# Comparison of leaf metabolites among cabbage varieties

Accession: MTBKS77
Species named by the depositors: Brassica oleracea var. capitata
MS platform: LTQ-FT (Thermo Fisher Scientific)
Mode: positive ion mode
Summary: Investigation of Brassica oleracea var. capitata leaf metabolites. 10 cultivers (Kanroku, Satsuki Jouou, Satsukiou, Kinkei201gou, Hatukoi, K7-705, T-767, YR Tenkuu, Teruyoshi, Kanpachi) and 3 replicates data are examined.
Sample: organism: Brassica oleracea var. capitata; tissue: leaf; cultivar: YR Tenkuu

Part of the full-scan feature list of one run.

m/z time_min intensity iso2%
531.170 19.62 5.1e4 -
380.032 19.78 1.3e5 -
322.092 19.84 6.2e4 -
469.353 19.88 4.9e4 -
556.105 19.91 4.4e4 -
236.184 19.94 6.2e4 -
470.165 20.03 4.7e4 -
531.110 20.09 4.4e4 -
339.107 20.24 1.1e5 -
236.184 20.43 6.4e4 -
308.106 20.43 5.4e4 -
772.266 20.46 7.5e4 -
251.085 20.49 1.4e5 -
455.108 20.52 7.8e4 -
235.180 20.67 3.0e5 -
235.180 20.96 3.3e5 -
437.146 20.96 8.5e4 -
379.038 20.99 7.1e4 -
437.148 21.02 5.0e5 -
839.260 21.08 8.9e4 -
1080.355 21.08 6.8e4 -
869.271 21.13 9.1e4 -
1110.365 21.13 4.7e4 -
573.192 21.16 4.2e4 -
469.353 21.38 5.3e4 -
235.180 21.60 3.2e5 -
235.180 21.76 3.1e5 -
469.353 21.81 5.1e4 -
266.232 21.94 4.9e4 -
540.612 22.06 5.8e4 -
236.184 22.58 7.0e4 -
353.170 22.66 4.7e4 -
310.067 22.69 9.7e4 -
496.131 22.72 3.4e5 14
235.180 22.72 3.3e5 2
469.121 22.72 7.8e4 -
266.232 22.72 4.9e4 -
496.115 22.72 4.3e4 -
266.232 22.81 4.9e4 -
323.123 22.95 3.2e5 -
306.097 22.95 2.9e5 -
628.213 22.95 1.4e5 -
914.371 22.95 8.4e4 14
306.095 22.95 6.6e4 -
306.091 22.95 4.4e4 -
611.187 22.95 4.2e4 -
323.121 22.97 5.5e4 -
394.113 22.97 4.5e4 -
323.117 22.97 4.4e4 -
236.184 23.03 6.0e4 -
236.184 23.11 6.4e4 -
379.038 23.18 6.4e4 -
469.353 23.21 5.2e4 -
531.170 23.30 1.2e6 2
772.266 23.30 5.0e5 10
772.227 23.30 7.7e4 -
772.250 23.30 7.7e4 -
235.180 23.35 3.3e5 -
353.134 23.41 1.5e5 -
336.107 23.41 1.4e5 -
391.045 23.43 5.9e4 -
475.181 23.61 4.7e4 -
501.160 23.65 9.0e4 -
742.255 23.65 6.9e4 -
266.232 23.83 5.0e4 -
772.265 24.02 5.2e4 -
531.170 24.09 5.5e4 -
457.206 24.24 6.0e4 -
235.180 24.41 3.3e5 -
236.184 24.49 7.3e4 -
266.232 24.68 4.9e4 -
540.946 24.75 6.4e4 -
236.184 25.16 7.0e4 -
737.228 25.22 7.5e5 9
978.322 25.22 2.0e5 21
737.194 25.22 1.1e5 -
235.180 25.25 3.6e5 -
619.276 25.43 1.4e5 -
810.899 25.47 5.3e4 -
236.184 25.53 8.0e4 -
707.217 25.53 7.1e4 -
737.228 25.58 4.5e4 -
610.212 25.65 4.3e4 -
235.180 25.72 3.3e5 -
235.180 25.97 3.6e5 -
236.184 26.12 6.2e4 -
236.184 26.61 8.0e4 -
737.228 26.72 1.0e5 -
378.039 27.00 4.7e4 -
380.032 27.07 1.5e5 -
235.180 27.12 3.7e5 -
235.176 27.12 6.4e4 -
811.418 27.31 9.9e4 -
380.032 27.67 1.5e5 -
235.180 27.85 3.6e5 -
236.184 27.95 7.4e4 -
235.180 28.13 3.8e5 -
236.184 28.23 7.6e4 -
469.353 28.40 6.2e4 -
380.032 28.47 1.5e5 -
